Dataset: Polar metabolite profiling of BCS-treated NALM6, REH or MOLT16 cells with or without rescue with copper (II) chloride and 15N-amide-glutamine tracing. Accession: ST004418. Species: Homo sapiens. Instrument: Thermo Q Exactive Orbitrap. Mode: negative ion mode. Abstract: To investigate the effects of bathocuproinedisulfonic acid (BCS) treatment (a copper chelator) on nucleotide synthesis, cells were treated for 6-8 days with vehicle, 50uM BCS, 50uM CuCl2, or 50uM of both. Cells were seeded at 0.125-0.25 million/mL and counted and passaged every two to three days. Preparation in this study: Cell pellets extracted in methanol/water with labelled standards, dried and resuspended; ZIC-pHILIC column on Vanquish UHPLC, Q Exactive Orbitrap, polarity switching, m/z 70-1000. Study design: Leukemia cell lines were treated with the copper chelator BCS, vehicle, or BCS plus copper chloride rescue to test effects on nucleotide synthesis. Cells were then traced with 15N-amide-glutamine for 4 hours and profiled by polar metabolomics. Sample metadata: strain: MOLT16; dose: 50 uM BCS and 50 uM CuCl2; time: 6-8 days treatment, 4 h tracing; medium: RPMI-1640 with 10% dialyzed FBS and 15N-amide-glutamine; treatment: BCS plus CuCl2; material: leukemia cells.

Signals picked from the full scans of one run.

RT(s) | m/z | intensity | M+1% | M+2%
596 | 979.129 | 1.6e5 | - | -
597 | 259.058 | 5.6e5 | 20 | -
597 | 432.081 | 7.3e5 | 22 | -
597 | 175.087 | 7.2e5 | - | -
597 | 144.032 | 4.7e5 | - | -
597 | 172.959 | 3.1e5 | - | -
597 | 98.025 | 3.1e5 | - | -
597 | 154.053 | 2.6e5 | - | -
597 | 142.053 | 2.2e5 | - | -
597 | 362.054 | 1.9e5 | - | -
597 | 137.037 | 1.9e5 | - | -
597 | 155.037 | 1.8e5 | - | -
597 | 154.049 | 1.5e5 | - | -
597 | 221.031 | 1.5e5 | - | -
597 | 196.063 | 1.4e5 | - | -
597 | 433.072 | 1.4e5 | - | -
598 | 291.084 | 1.2e6 | - | -
598 | 428.028 | 2.1e5 | - | -
599 | 72.993 | 6.4e5 | - | -
599 | 364.070 | 5.4e5 | 18 | -
599 | 199.026 | 3.7e5 | - | -
599 | 487.101 | 3.0e5 | 38 | -
599 | 106.997 | 3.0e5 | - | -
599 | 102.020 | 2.5e5 | - | -
599 | 119.000 | 2.3e5 | - | -
599 | 124.042 | 2.2e5 | - | -
599 | 318.047 | 1.9e5 | - | -
599 | 234.026 | 1.7e5 | - | -
599 | 213.080 | 1.6e5 | - | -
600 | 189.053 | 1.0e6 | - | -
600 | 319.031 | 7.9e5 | 20 | -
600 | 413.067 | 5.2e5 | - | -
600 | 191.012 | 3.0e5 | - | -
600 | 446.034 | 2.7e5 | - | -
600 | 290.100 | 1.7e5 | - | -
600 | 292.088 | 1.5e5 | - | -
601 | 275.042 | 1.3e6 | - | -
601 | 248.078 | 2.2e5 | - | -
602 | 213.003 | 5.4e5 | - | -
602 | 175.089 | 4.3e5 | - | -
602 | 336.106 | 2.4e5 | - | -
602 | 259.023 | 1.9e5 | - | -
602 | 168.985 | 1.5e5 | - | -
603 | 263.041 | 3.5e5 | - | -
603 | 229.036 | 2.6e5 | - | -
603 | 141.021 | 2.1e5 | - | -
603 | 232.047 | 2.0e5 | - | -
605 | 382.081 | 7.0e5 | 14 | -
605 | 289.021 | 4.1e5 | 8 | -
605 | 267.073 | 3.3e5 | - | -
605 | 160.042 | 2.2e5 | - | -
605 | 202.037 | 1.4e5 | - | -
606 | 71.014 | 1.2e6 | - | -
606 | 274.058 | 7.6e5 | - | -
606 | 156.014 | 3.0e5 | - | -
606 | 177.005 | 2.9e5 | - | -
606 | 249.062 | 2.9e5 | - | -
606 | 381.084 | 2.3e5 | - | -
606 | 383.065 | 1.4e5 | - | -
607 | 529.086 | 1.9e5 | - | -
607 | 426.023 | 2.0e6 | - | -
607 | 128.001 | 7.5e5 | - | -
607 | 318.095 | 4.8e5 | - | -
607 | 294.994 | 2.6e5 | - | -
607 | 140.037 | 1.4e5 | - | -
609 | 377.017 | 2.9e5 | - | -
609 | 199.172 | 2.1e5 | - | -
609 | 481.040 | 1.7e5 | 36 | -
609 | 311.063 | 1.5e5 | - | -
610 | 302.534 | 1.9e6 | 32 | -
610 | 191.011 | 8.1e5 | - | -
610 | 129.026 | 4.6e5 | - | -
610 | 232.947 | 1.5e5 | - | -
610 | 428.016 | 1.4e5 | - | -
610 | 313.005 | 1.4e5 | - | -
610 | 447.090 | 1.4e5 | - | -
612 | 427.030 | 2.0e5 | - | -
612 | 409.022 | 1.5e5 | - | -
612 | 147.025 | 5.5e5 | - | -
612 | 217.036 | 4.1e5 | - | -
612 | 584.125 | 2.8e5 | - | -
612 | 186.954 | 2.2e5 | - | -
613 | 504.059 | 1.6e6 | - | -
613 | 331.072 | 1.5e6 | 9 | -
613 | 217.017 | 1.5e6 | - | -
613 | 374.042 | 1.5e6 | - | -
613 | 132.032 | 1.5e6 | - | -
613 | 362.042 | 1.4e6 | - | -
613 | 351.058 | 1.4e6 | - | -
613 | 408.059 | 1.3e6 | - | -
613 | 218.032 | 1.2e6 | - | -
613 | 426.070 | 1.1e6 | - | -
613 | 365.054 | 1.1e6 | 17 | -
613 | 380.065 | 9.3e5 | - | -
613 | 347.043 | 9.0e5 | - | -
613 | 353.054 | 9.0e5 | - | -
613 | 389.035 | 8.6e5 | - | -
613 | 383.063 | 7.9e5 | - | -
613 | 146.019 | 7.8e5 | - | -
613 | 376.042 | 7.2e5 | 25 | -
613 | 327.034 | 7.1e5 | - | -
613 | 281.028 | 7.0e5 | - | -
613 | 407.045 | 6.5e5 | - | -
613 | 308.982 | 6.3e5 | - | -
613 | 585.077 | 6.2e5 | - | -
613 | 129.016 | 6.1e5 | - | -
613 | 362.085 | 5.8e5 | - | -
613 | 146.983 | 5.7e5 | - | -
613 | 364.991 | 5.7e5 | - | -
613 | 396.971 | 5.5e5 | - | -
613 | 390.049 | 5.1e5 | - | -
613 | 319.049 | 5.0e5 | - | -
613 | 379.030 | 5.0e5 | - | -
613 | 397.044 | 4.8e5 | - | -
613 | 261.073 | 4.8e5 | - | -
613 | 335.073 | 4.7e5 | - | -
613 | 334.047 | 4.7e5 | - | -
613 | 457.057 | 4.3e5 | - | -
613 | 424.055 | 4.3e5 | - | -
613 | 407.063 | 4.2e5 | - | -
613 | 338.073 | 4.0e5 | - | -
613 | 539.071 | 4.0e5 | - | -
613 | 425.074 | 4.0e5 | - | -
613 | 276.987 | 3.8e5 | - | -
613 | 567.066 | 3.7e5 | - | -
613 | 382.065 | 3.4e5 | - | -
613 | 586.993 | 3.3e5 | - | -
613 | 322.078 | 3.1e5 | - | -
613 | 550.120 | 3.1e5 | - | -
613 | 359.063 | 3.0e5 | - | -
613 | 348.058 | 3.0e5 | - | -
613 | 396.060 | 2.9e5 | - | -
613 | 436.055 | 2.7e5 | - | -
613 | 272.090 | 2.6e5 | - | -
613 | 351.038 | 2.6e5 | - | -
613 | 364.058 | 2.6e5 | - | -
613 | 495.081 | 2.5e5 | - | -
613 | 290.100 | 2.5e5 | - | -
613 | 349.042 | 2.4e5 | - | -
613 | 185.988 | 2.1e5 | - | -
613 | 406.044 | 2.1e5 | - | -
613 | 374.054 | 2.1e5 | - | -
613 | 275.014 | 1.9e5 | - | -
613 | 555.064 | 1.9e5 | - | -
613 | 507.063 | 1.9e5 | - | -
613 | 346.058 | 1.8e5 | - | -
613 | 355.053 | 1.8e5 | - | -
613 | 483.082 | 1.8e5 | - | -
613 | 601.037 | 1.7e5 | - | -
613 | 235.028 | 1.6e5 | - | -
613 | 525.038 | 1.6e5 | - | -
613 | 510.122 | 1.5e5 | - | -
613 | 129.040 | 1.5e5 | - | -
613 | 346.047 | 1.5e5 | - | -
613 | 538.088 | 1.5e5 | - | -
613 | 431.094 | 1.5e5 | - | -
615 | 129.026 | 7.4e5 | - | -
615 | 278.948 | 6.9e5 | - | -
615 | 191.090 | 6.3e5 | - | -
615 | 147.078 | 5.8e5 | - | -
615 | 613.141 | 3.7e5 | - | -
615 | 426.007 | 3.5e5 | - | -
615 | 299.039 | 3.2e5 | - | -
615 | 113.007 | 3.2e5 | - | -
615 | 233.155 | 2.2e5 | - | -
615 | 342.076 | 2.0e5 | - | -
615 | 344.032 | 1.6e5 | - | -
615 | 193.036 | 1.5e5 | - | -
615 | 340.061 | 1.5e5 | - | -
616 | 191.014 | 9.1e5 | - | -
616 | 361.018 | 5.3e5 | - | -
616 | 129.059 | 4.6e5 | - | -
616 | 194.028 | 2.6e5 | - | -
616 | 375.069 | 2.6e5 | - | -
616 | 439.014 | 2.6e5 | - | -
616 | 457.025 | 2.5e5 | - | -
616 | 317.050 | 2.4e5 | - | -
616 | 653.052 | 2.1e5 | - | -
616 | 398.058 | 2.1e5 | - | -
616 | 263.018 | 1.7e5 | - | -
616 | 383.022 | 1.6e5 | - | -
617 | 502.982 | 6.4e5 | - | -
617 | 539.003 | 3.0e5 | - | -
617 | 343.017 | 1.7e5 | - | -
618 | 131.000 | 1.8e6 | - | -
618 | 530.101 | 8.2e5 | 20 | -
618 | 174.014 | 4.0e5 | - | -
618 | 251.018 | 3.2e5 | - | -
618 | 422.076 | 2.4e5 | - | -
618 | 279.948 | 2.4e5 | - | -
618 | 419.098 | 2.2e5 | - | -
618 | 600.076 | 1.8e5 | - | -
618 | 557.112 | 1.6e5 | - | -
619 | 441.051 | 1.5e6 | - | -
619 | 423.040 | 2.0e6 | - | -
619 | 341.073 | 1.2e6 | - | -
619 | 131.025 | 1.0e6 | - | -
619 | 405.029 | 8.9e5 | - | -
619 | 512.090 | 8.4e5 | 28 | 14
619 | 279.940 | 8.2e5 | - | -
619 | 617.031 | 7.8e5 | 27 | -
619 | 601.072 | 5.2e5 | 21 | -
619 | 461.025 | 4.4e5 | 31 | -
619 | 321.066 | 4.1e5 | - | -
619 | 216.021 | 3.5e5 | - | -
619 | 351.094 | 3.4e5 | - | -
619 | 89.013 | 3.3e5 | - | -
619 | 173.028 | 3.3e5 | - | -
619 | 487.022 | 3.0e5 | - | -
619 | 619.082 | 2.9e5 | - | -
619 | 637.050 | 2.1e5 | - | -
619 | 255.063 | 2.0e5 | - | -
619 | 655.060 | 1.9e5 | - | -
619 | 382.064 | 1.5e5 | - | -
619 | 520.077 | 1.4e5 | - | -
620 | 583.061 | 2.6e5 | - | -
621 | 443.014 | 1.7e6 | 16 | -
621 | 425.004 | 1.5e6 | - | -
621 | 208.047 | 7.7e5 | - | -
621 | 393.038 | 7.5e5 | - | -
621 | 73.030 | 7.4e5 | - | -
621 | 361.040 | 6.6e5 | - | -
621 | 635.042 | 5.7e5 | 22 | -
621 | 86.001 | 4.5e5 | - | -
621 | 505.033 | 3.3e5 | - | -
621 | 151.053 | 2.5e5 | - | -
621 | 449.106 | 2.0e5 | - | -
621 | 519.076 | 2.0e5 | - | -
621 | 404.066 | 1.8e5 | - | -
621 | 250.987 | 1.5e5 | - | -
621 | 230.068 | 1.5e5 | - | -
621 | 408.824 | 1.5e5 | - | -
622 | 421.074 | 1.2e6 | - | -
622 | 520.992 | 7.4e5 | - | -
622 | 599.021 | 5.1e5 | - | -
622 | 152.982 | 1.2e6 | - | -
622 | 211.035 | 1.1e6 | - | -
622 | 366.068 | 1.1e6 | 18 | -
622 | 147.036 | 8.3e5 | - | -
622 | 343.029 | 7.4e5 | - | -
622 | 190.950 | 7.3e5 | - | -
622 | 155.000 | 6.4e5 | - | -
622 | 128.982 | 5.5e5 | - | -
622 | 209.042 | 3.9e5 | - | -
622 | 442.054 | 3.3e5 | - | -
622 | 84.017 | 2.6e5 | - | -
622 | 301.018 | 2.5e5 | - | -
622 | 135.058 | 2.4e5 | - | -
622 | 86.987 | 2.4e5 | - | -
622 | 157.016 | 1.9e5 | - | -
622 | 619.039 | 1.4e5 | - | -
623 | 412.052 | 2.0e5 | - | -
623 | 129.027 | 6.0e5 | - | -
623 | 465.089 | 3.0e5 | - | -
623 | 521.994 | 1.9e5 | - | -
623 | 386.055 | 1.9e5 | - | -
623 | 251.042 | 1.8e5 | - | -
623 | 504.036 | 1.8e5 | - | -
623 | 87.031 | 1.7e5 | - | -
623 | 72.017 | 1.7e5 | - | -
623 | 229.977 | 1.4e5 | - | -
623 | 503.983 | 1.4e5 | - | -
625 | 504.010 | 2.9e5 | - | -
625 | 193.063 | 2.2e5 | - | -
625 | 78.959 | 2.1e5 | - | -
625 | 368.009 | 2.1e5 | - | -
625 | 558.096 | 2.0e5 | - | -
625 | 426.072 | 1.7e5 | - | -
625 | 381.005 | 1.6e5 | - | -
625 | 421.040 | 1.4e5 | - | -
626 | 421.025 | 8.3e5 | - | -
626 | 439.036 | 4.3e5 | - | -
626 | 518.976 | 3.2e5 | - | -
626 | 147.041 | 2.1e5 | - | -
626 | 191.035 | 2.0e5 | - | -
626 | 428.950 | 2.0e5 | 33 | -
626 | 175.017 | 1.8e5 | - | -
626 | 615.016 | 1.8e5 | 27 | -
626 | 206.032 | 1.8e5 | - | -
628 | 417.053 | 2.3e6 | 15 | -
628 | 140.013 | 1.3e6 | - | -
628 | 400.046 | 5.4e5 | - | -
628 | 140.037 | 4.6e5 | - | -
628 | 233.012 | 4.2e5 | - | -
628 | 234.063 | 2.5e5 | - | -
628 | 185.113 | 2.3e5 | - | -
628 | 528.086 | 1.9e5 | - | -
628 | 162.971 | 1.7e5 | - | -
628 | 633.026 | 1.7e5 | - | -
628 | 295.087 | 1.7e5 | - | -
629 | 422.990 | 2.6e5 | - | -
629 | 184.026 | 1.1e6 | - | -
629 | 440.999 | 9.1e5 | 15 | -
629 | 110.026 | 3.9e5 | - | -
629 | 456.994 | 2.8e5 | - | -
629 | 115.042 | 2.1e5 | - | -
629 | 289.068 | 2.1e5 | - | -
629 | 455.086 | 2.0e5 | 14 | -
629 | 325.078 | 2.0e5 | - | -
629 | 107.025 | 1.8e5 | - | -
629 | 232.015 | 1.5e5 | - | -
629 | 503.017 | 1.4e5 | - | -
631 | 228.997 | 1.6e6 | - | -
631 | 161.011 | 7.8e5 | - | -
631 | 189.022 | 5.0e5 | - | -
631 | 166.016 | 4.0e5 | - | -
631 | 438.983 | 3.1e5 | - | -
631 | 229.013 | 2.9e5 | - | -
631 | 396.971 | 2.5e5 | - | -
631 | 141.021 | 2.3e5 | - | -
631 | 162.042 | 2.2e5 | - | -
631 | 185.008 | 2.1e5 | - | -
631 | 205.000 | 1.9e5 | - | -
632 | 437.019 | 2.2e6 | 14 | -
632 | 119.000 | 4.7e5 | - | -
632 | 452.994 | 2.0e5 | - | -
632 | 520.005 | 1.7e5 | - | -
632 | 81.046 | 1.6e5 | - | -
634 | 127.005 | 1.4e6 | - | -
634 | 459.001 | 5.6e5 | 12 | -
634 | 227.962 | 5.2e5 | - | -
634 | 207.006 | 2.7e5 | - | -
634 | 115.078 | 2.1e5 | - | -
634 | 190.073 | 2.1e5 | - | -
634 | 118.053 | 2.1e5 | - | -
634 | 602.989 | 2.0e5 | 37 | -
634 | 596.073 | 1.8e5 | 40 | -
634 | 199.172 | 1.7e5 | - | -
634 | 244.971 | 1.5e5 | - | -
634 | 266.999 | 1.5e5 | - | -
634 | 260.042 | 1.4e5 | - | -
635 | 261.110 | 1.6e5 | - | -
635 | 574.091 | 2.8e5 | - | -
635 | 310.989 | 2.5e5 | - | -
635 | 407.084 | 1.8e5 | - | -
635 | 138.988 | 1.6e5 | - | -
636 | 232.047 | 1.9e5 | - | -
637 | 453.994 | 5.0e5 | 21 | -
637 | 157.125 | 4.6e5 | - | -
637 | 183.972 | 4.1e5 | - | -
637 | 154.982 | 3.4e5 | - | -
637 | 201.983 | 1.4e5 | - | -
638 | 294.084 | 1.3e6 | - | -
638 | 201.005 | 1.3e6 | 9 | -
638 | 382.064 | 3.0e5 | - | -
638 | 170.047 | 2.7e5 | - | -
638 | 185.988 | 2.3e5 | - | -
638 | 175.018 | 2.1e5 | - | -
638 | 334.079 | 1.6e5 | - | -
638 | 242.032 | 1.4e5 | - | -
640 | 323.063 | 7.4e5 | 15 | -
640 | 259.023 | 2.8e5 | - | -
640 | 333.060 | 2.6e5 | - | -
640 | 200.975 | 1.7e5 | - | -
642 | 302.052 | 2.0e6 | 13 | -
643 | 396.971 | 2.2e5 | - | -
646 | 396.031 | 4.0e5 | 25 | -
646 | 365.054 | 2.8e5 | 21 | -
646 | 385.027 | 2.4e5 | - | -
646 | 407.009 | 2.3e5 | - | -
646 | 166.056 | 1.9e5 | - | -
647 | 394.032 | 7.6e5 | - | -
647 | 369.032 | 5.4e5 | - | -
647 | 387.043 | 2.4e5 | - | -
647 | 319.012 | 9.8e5 | 8 | -
647 | 161.047 | 7.8e5 | - | -
647 | 376.021 | 7.8e5 | - | -
647 | 333.028 | 5.3e5 | 17 | -
647 | 360.027 | 4.0e5 | - | -
647 | 348.027 | 3.3e5 | - | -
647 | 375.038 | 2.6e5 | - | -
647 | 346.062 | 2.5e5 | 29 | -
647 | 292.068 | 2.1e5 | - | -
647 | 350.043 | 1.8e5 | - | -
647 | 125.026 | 1.8e5 | - | -
647 | 362.026 | 1.7e5 | - | -
647 | 171.141 | 1.7e5 | - | -
647 | 213.079 | 1.6e5 | - | -
647 | 446.052 | 1.5e5 | - | -
647 | 100.987 | 1.4e5 | - | -
648 | 349.023 | 1.2e6 | 11 | -
648 | 362.006 | 8.0e5 | - | -
648 | 382.064 | 4.3e5 | - | -
648 | 319.079 | 2.1e5 | - | -
649 | 445.054 | 7.6e5 | - | -
649 | 106.024 | 5.5e5 | - | -
649 | 198.987 | 3.9e5 | - | -
649 | 318.016 | 3.0e5 | - | -
649 | 203.002 | 1.9e5 | - | -
649 | 355.016 | 1.9e5 | - | -
649 | 309.047 | 1.8e5 | - | -
649 | 321.028 | 1.8e5 | - | -
649 | 121.042 | 1.7e5 | - | -
649 | 229.036 | 1.5e5 | - | -
649 | 264.073 | 1.4e5 | - | -
649 | 105.024 | 1.4e5 | - | -
650 | 356.063 | 2.0e5 | - | -
650 | 392.029 | 1.4e5 | - | -
650 | 273.074 | 2.2e6 | 10 | -
650 | 243.063 | 1.0e6 | 11 | -
